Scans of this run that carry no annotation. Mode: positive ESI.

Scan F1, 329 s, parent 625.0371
|mass|RelativeIntensity|
|---|---|
|393.9711|3|
|413.9776|2|
|455.9891|3|
|475.9947|3|
|477.9896|5|
|540.0071|13|
|558.0176|4|
|622.0292|100|
|623.0317|22|

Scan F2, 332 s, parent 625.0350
|mass|RelativeIntensity|
|---|---|
|393.9716|3|
|455.9872|2|
|475.9948|3|
|477.9902|5|
|540.0065|11|
|558.0173|4|
|622.0287|100|
|623.0325|21|

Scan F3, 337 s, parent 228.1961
|mass|RelativeIntensity|
|---|---|
|140.0402|23|
|158.0493|28|
|163.0179|23|
|176.0594|33|
|192.0914|24|
|194.0010|12|
|194.0694|26|
|197.0979|14|
|199.0423|21|
|200.0596|11|
|202.0932|15|
|208.1080|16|
|209.0203|10|
|209.1014|57|
|217.0444|13|
|217.1140|100|
|218.1101|13|
|226.1213|30|

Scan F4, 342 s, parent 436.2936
|mass|RelativeIntensity|
|---|---|
|208.1482|4|
|292.2008|7|
|293.1868|6|
|302.1893|19|
|376.2587|100|
|377.2580|21|
|378.2641|9|
|394.2707|8|

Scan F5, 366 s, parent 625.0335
|mass|RelativeIntensity|
|---|---|
|393.9715|3|
|455.9876|3|
|475.9940|3|
|477.9901|5|
|540.0067|13|
|558.0167|4|
|622.0289|100|
|623.0324|21|

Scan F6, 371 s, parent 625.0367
|mass|RelativeIntensity|
|---|---|
|393.9722|3|
|455.9877|2|
|475.9947|3|
|477.9902|5|
|540.0067|12|
|558.0158|4|
|622.0291|100|
|623.0320|21|

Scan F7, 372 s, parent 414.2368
|mass|RelativeIntensity|
|---|---|
|80.9472|4|
|329.1786|4|
|396.2260|40|
|397.2312|6|
|414.2370|100|

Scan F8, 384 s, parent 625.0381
|mass|RelativeIntensity|
|---|---|
|393.9716|3|
|455.9868|2|
|475.9947|3|
|477.9904|5|
|540.0052|12|
|541.0081|2|
|558.0168|4|
|622.0286|100|
|623.0311|22|

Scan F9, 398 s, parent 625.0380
|mass|RelativeIntensity|
|---|---|
|393.9705|3|
|413.9786|2|
|415.9723|2|
|455.9878|3|
|475.9926|3|
|477.9893|5|
|540.0063|13|
|558.0173|4|
|622.0291|100|
|623.0314|22|

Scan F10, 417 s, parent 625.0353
|mass|RelativeIntensity|
|---|---|
|393.9724|2|
|455.9876|2|
|475.9930|2|
|477.9905|5|
|540.0070|11|
|558.0179|4|
|622.0290|100|
|623.0319|22|

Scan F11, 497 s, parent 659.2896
|mass|RelativeIntensity|
|---|---|
|136.0608|3|
|659.2880|100|

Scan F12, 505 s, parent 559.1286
|mass|RelativeIntensity|
|---|---|
|300.0615|5|
|301.0598|12|
|356.0780|6|
|357.0624|9|
|559.1309|100|

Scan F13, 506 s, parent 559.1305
|mass|RelativeIntensity|
|---|---|
|223.0623|2|
|224.0643|2|
|225.0507|2|
|226.0447|3|
|227.0381|2|
|229.0322|1|
|285.0115|3|
|287.0105|4|
|299.0643|2|
|300.0623|1|
|301.0581|2|
|302.0615|3|
|305.0189|1|
|355.0673|4|
|356.0706|2|
|357.0641|6|
|358.0644|1|
|559.1306|100|

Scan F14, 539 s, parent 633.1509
|mass|RelativeIntensity|
|---|---|
|73.0489|6|
|149.0449|5|
|184.8914|6|
|223.0669|7|
|224.0648|4|
|225.0403|5|
|226.0526|4|
|283.0527|4|
|284.8098|4|
|285.0085|4|
|287.0073|5|
|299.0659|5|
|300.0606|7|
|301.0645|8|
|343.0208|4|
|355.0695|10|
|356.0694|9|
|357.0682|17|
|358.0675|8|
|359.0571|4|
|361.0296|7|
|373.1022|3|
|375.0757|3|
|631.4883|4|
|633.1475|100|

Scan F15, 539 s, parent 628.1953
|mass|RelativeIntensity|
|---|---|
|73.0481|11|
|91.0585|4|
|167.0532|5|
|223.0639|48|
|224.0620|7|
|225.0457|19|
|226.0489|4|
|227.0365|4|
|267.0023|16|
|268.0010|4|
|281.0496|16|
|282.0556|5|
|285.0096|29|
|286.0155|7|
|287.0057|5|
|297.0809|11|
|299.0617|33|
|300.0645|12|
|301.0600|6|
|303.0211|9|
|341.0179|9|
|342.0225|4|
|342.9986|5|
|355.0703|100|
|356.0709|34|
|357.0706|26|
|359.0266|36|
|359.0696|4|
|360.0302|7|
|361.0263|5|
|371.0998|20|
|372.1009|6|
|373.0997|11|
|429.0901|10|
|430.0980|5|
|625.0493|10|

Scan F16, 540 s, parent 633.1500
|mass|RelativeIntensity|
|---|---|
|73.0488|2|
|167.0571|2|
|184.8880|1|
|223.0652|7|
|224.0651|4|
|225.0636|6|
|226.0521|2|
|227.0368|1|
|266.9912|1|
|268.9976|1|
|281.0524|3|
|282.0578|1|
|283.0507|2|
|284.8127|1|
|285.0100|6|
|286.0089|5|
|287.0104|6|
|288.0168|1|
|289.0045|1|
|297.0797|1|
|299.0651|5|
|300.0631|4|
|301.0625|6|
|355.0689|10|
|356.0676|8|
|357.0682|16|
|358.0690|4|
|359.0308|3|
|360.0267|2|
|361.0223|3|
|373.1016|4|
|374.0913|2|
|375.0810|2|
|431.0856|1|
|432.0814|1|
|633.1495|100|

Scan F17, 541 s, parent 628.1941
|mass|RelativeIntensity|
|---|---|
|73.0482|4|
|149.0460|8|
|167.0564|8|
|207.0308|3|
|223.0631|63|
|224.0639|12|
|225.0432|19|
|226.0432|6|
|227.0364|5|
|267.0002|15|
|267.9991|3|
|268.9850|3|
|281.0503|18|
|282.0546|3|
|285.0096|39|
|286.0136|10|
|287.0094|3|
|297.0776|3|
|299.0612|49|
|300.0623|15|
|301.0617|5|
|303.0205|4|
|341.0166|10|
|355.0698|100|
|356.0723|45|
|357.0688|19|
|358.0663|4|
|359.0305|28|
|360.0297|10|
|361.0272|6|
|371.1029|21|
|372.0999|8|
|373.0959|6|
|429.0876|12|
|430.0923|4|
|625.0391|3|

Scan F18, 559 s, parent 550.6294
|mass|RelativeIntensity|
|---|---|
|298.3510|4|
|494.0037|6|
|550.6281|100|

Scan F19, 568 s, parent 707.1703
|mass|RelativeIntensity|
|---|---|
|80.9518|6|
|107.9640|3|
|184.8899|4|
|190.9034|3|
|223.0637|8|
|224.0647|3|
|225.0460|6|
|281.0512|4|
|283.0476|5|
|285.0138|6|
|286.0135|6|
|299.0618|9|
|300.0594|6|
|301.0630|11|
|355.0746|6|
|356.0668|13|
|357.0667|10|
|359.0352|4|
|360.0288|4|
|361.0254|9|
|372.1021|5|
|373.1026|6|
|429.0959|5|
|431.0854|5|
|707.1693|100|

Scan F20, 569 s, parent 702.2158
|mass|RelativeIntensity|
|---|---|
|73.0486|6|
|147.0646|7|
|149.0461|14|
|167.0546|15|
|223.0642|54|
|224.0619|13|
|225.0407|14|
|225.0594|12|
|227.0465|7|
|267.0012|7|
|281.0536|17|
|282.0538|11|
|283.0551|7|
|284.8167|8|
|285.0105|23|
|286.0075|9|
|287.0063|5|
|297.0824|12|
|299.0614|79|
|300.0625|19|
|302.0569|5|
|341.0193|10|
|343.0172|7|
|355.0697|100|
|356.0701|38|
|357.0684|18|
|358.0740|7|
|359.0283|54|
|360.0262|28|
|361.0328|9|
|371.1003|29|
|372.1044|14|
|429.0901|26|
|430.0931|14|
|431.0814|7|
|445.1190|5|

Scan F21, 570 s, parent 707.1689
|mass|RelativeIntensity|
|---|---|
|73.0484|3|
|149.0460|2|
|167.0576|2|
|223.0625|9|
|224.0658|4|
|225.0614|5|
|226.0432|1|
|227.0365|2|
|281.0541|3|
|283.0499|1|
|285.0101|7|
|286.0091|3|
|287.0086|3|
|297.0816|2|
|299.0624|5|
|300.0626|4|
|301.0590|5|
|302.0604|2|
|355.0685|11|
|356.0714|8|
|357.0674|13|
|358.0655|3|
|359.0273|4|
|359.0641|2|
|360.0298|5|
|361.0267|7|
|362.0216|2|
|371.0982|3|
|372.1051|3|
|373.0961|3|
|374.0946|2|
|430.0923|2|
|431.0880|6|
|446.1169|1|
|447.1125|1|
|707.1690|100|

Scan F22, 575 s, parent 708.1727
|mass|RelativeIntensity|
|---|---|
|184.8889|9|
|190.9033|7|
|284.8133|10|
|287.0069|7|
|357.0624|8|
|404.9652|8|
|708.1684|100|

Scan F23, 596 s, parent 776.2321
|mass|RelativeIntensity|
|---|---|
|73.0484|4|
|147.0665|3|
|167.0549|6|
|221.0839|3|
|223.0643|29|
|224.0674|5|
|225.0413|6|
|239.0901|3|
|281.0525|12|
|282.0521|3|
|285.0115|14|
|286.0099|3|
|287.0092|5|
|297.0836|10|
|299.0620|52|
|300.0626|13|
|301.0607|7|
|303.0187|3|
|341.0172|9|
|344.9798|4|
|355.0709|100|
|356.0705|21|
|357.0692|15|
|358.0703|4|
|359.0297|32|
|360.0321|13|
|361.0234|5|
|371.1016|28|
|372.1022|10|
|373.0854|7|
|415.0399|4|
|429.0888|16|
|430.0928|7|
|445.1171|9|
|446.1161|4|
|503.1046|6|

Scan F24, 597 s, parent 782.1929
|mass|RelativeIntensity|
|---|---|
|167.0545|5|
|168.0564|6|
|190.9053|5|
|223.0624|13|
|224.0661|7|
|225.0552|10|
|282.0486|4|
|284.8138|4|
|297.0808|7|
|299.0630|9|
|300.0612|14|
|301.0601|11|
|302.0592|6|
|342.0223|5|
|355.0682|18|
|356.0699|27|
|357.0705|36|
|358.0688|10|
|359.0264|6|
|360.0297|9|
|361.0212|9|
|362.0286|7|
|371.1042|10|
|372.0986|7|
|373.1011|14|
|430.0865|5|
|431.0859|5|
|433.0836|4|
|448.1082|4|
|782.1870|100|

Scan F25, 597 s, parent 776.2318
|mass|RelativeIntensity|
|---|---|
|73.0478|7|
|149.0463|6|
|167.0562|9|
|223.0638|38|
|224.0657|8|
|225.0447|13|
|239.0983|5|
|267.0004|8|
|281.0507|16|
|282.0489|4|
|285.0097|31|
|286.0078|4|
|297.0825|11|
|298.0857|4|
|299.0620|55|
|300.0627|11|
|301.0596|9|
|341.0184|10|
|343.0183|4|
|355.0692|100|
|356.0702|37|
|357.0683|19|
|358.0661|4|
|359.0282|40|
|360.0310|12|
|361.0262|7|
|371.1014|36|
|372.1013|15|
|373.0927|9|
|415.0385|5|
|429.0883|28|
|430.0876|8|
|431.0914|7|
|445.1185|11|
|446.1178|5|
|503.1058|4|

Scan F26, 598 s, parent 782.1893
|mass|RelativeIntensity|
|---|---|
|149.0450|3|
|168.0565|3|
|223.0633|7|
|224.0648|3|
|225.0603|8|
|281.0565|6|
|283.0436|3|
|285.0087|7|
|286.0150|3|
|287.0077|5|
|288.0076|4|
|297.0847|7|
|299.0606|8|
|300.0643|6|
|301.0613|13|
|303.0171|3|
|304.0201|3|
|341.0192|6|
|342.0201|6|
|355.0694|12|
|356.0669|16|
|357.0688|27|
|358.0683|10|
|359.0281|10|
|360.0308|9|
|361.0280|12|
|362.0264|4|
|363.0234|3|
|371.1017|6|
|372.1044|6|
|373.0950|9|
|374.1008|6|
|375.0939|4|
|432.0889|6|
|447.1105|3|
|782.1876|100|

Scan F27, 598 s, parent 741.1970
|mass|RelativeIntensity|
|---|---|
|80.9510|7|
|147.0638|14|
|149.0475|19|
|167.0562|23|
|168.0566|7|
|169.0560|5|
|221.0856|11|
|225.0428|18|
|226.0450|9|
|227.0419|5|
|239.0930|35|
|240.1005|7|
|241.0881|5|
|281.0511|28|
|282.0520|9|
|284.0260|8|
|285.0085|11|
|299.0617|100|
|300.0625|24|
|301.0583|10|
|341.0191|18|
|342.0173|7|
|343.0003|8|
|344.9775|14|
|345.9787|10|
|355.0702|17|
|356.0681|10|
|359.0281|52|
|360.0297|10|
|361.0283|9|
|415.0384|22|
|416.0392|10|
|417.0340|5|
|429.0873|12|
|430.0885|8|
|503.1107|8|

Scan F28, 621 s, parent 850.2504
|mass|RelativeIntensity|
|---|---|
|147.0686|3|
|149.0451|5|
|167.0550|5|
|223.0632|20|
|224.0614|4|
|225.0438|7|
|239.0953|6|
|281.0522|14|
|282.0543|4|
|285.0074|10|
|297.0803|7|
|298.0823|5|
|299.0627|36|
|300.0615|9|
|301.0534|4|
|341.0207|8|
|342.0212|4|
|343.0138|3|
|355.0701|100|
|356.0717|35|
|357.0703|20|
|358.0593|3|
|359.0284|30|
|360.0296|13|
|361.0264|4|
|371.1005|47|
|372.1020|16|
|373.0972|12|
|374.0771|3|
|415.0383|6|
|429.0904|25|
|430.0923|14|
|431.0823|7|
|445.1151|17|
|446.1141|3|
|447.1097|2|

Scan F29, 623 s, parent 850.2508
|mass|RelativeIntensity|
|---|---|
|73.0488|3|
|149.0457|5|
|167.0562|6|
|223.0642|23|
|224.0671|4|
|225.0459|6|
|239.0944|5|
|281.0511|10|
|285.0093|12|
|286.0135|3|
|297.0832|10|
|298.0875|3|
|299.0619|34|
|300.0618|8|
|301.0601|6|
|341.0197|9|
|342.0193|3|
|355.0699|100|
|356.0707|34|
|357.0662|19|
|358.0646|6|
|359.0287|34|
|360.0291|10|
|361.0279|6|
|371.1013|41|
|372.1024|13|
|373.0960|8|
|374.0890|3|
|415.0416|3|
|429.0876|25|
|430.0894|11|
|431.0858|6|
|432.0843|3|
|445.1175|11|
|446.1208|5|
|447.1123|3|

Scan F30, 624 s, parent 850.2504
|mass|RelativeIntensity|
|---|---|
|73.0479|2|
|91.0588|2|
|149.0457|4|
|167.0569|3|
|223.0643|19|
|224.0643|3|
|225.0426|5|
|239.0952|6|
|267.0027|4|
|281.0519|11|
|285.0095|15|
|286.0137|4|
|287.0103|3|
|297.0831|7|
|299.0618|33|
|300.0628|7|
|301.0623|7|
|341.0161|8|
|342.0201|3|
|355.0698|100|
|356.0709|32|
|357.0689|21|
|358.0717|3|
|359.0283|31|
|360.0303|12|
|361.0269|5|
|371.1004|32|
|372.1010|10|
|373.0882|8|
|415.0370|5|
|429.0887|26|
|430.0897|9|
|431.0878|8|
|445.1177|8|
|446.1182|4|
|503.1041|2|

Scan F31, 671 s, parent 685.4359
|mass|RelativeIntensity|
|---|---|
|231.0630|2|
|685.4365|100|

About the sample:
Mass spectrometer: maXis
Study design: Test of swab sampling for the International Space Station project. Swabs were loaded at different dose levels and compared with transfer controls, plate blanks and pooled QC samples.
Run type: blank
Dataset: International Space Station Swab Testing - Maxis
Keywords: International Space Station, ISS, Swabs, Test
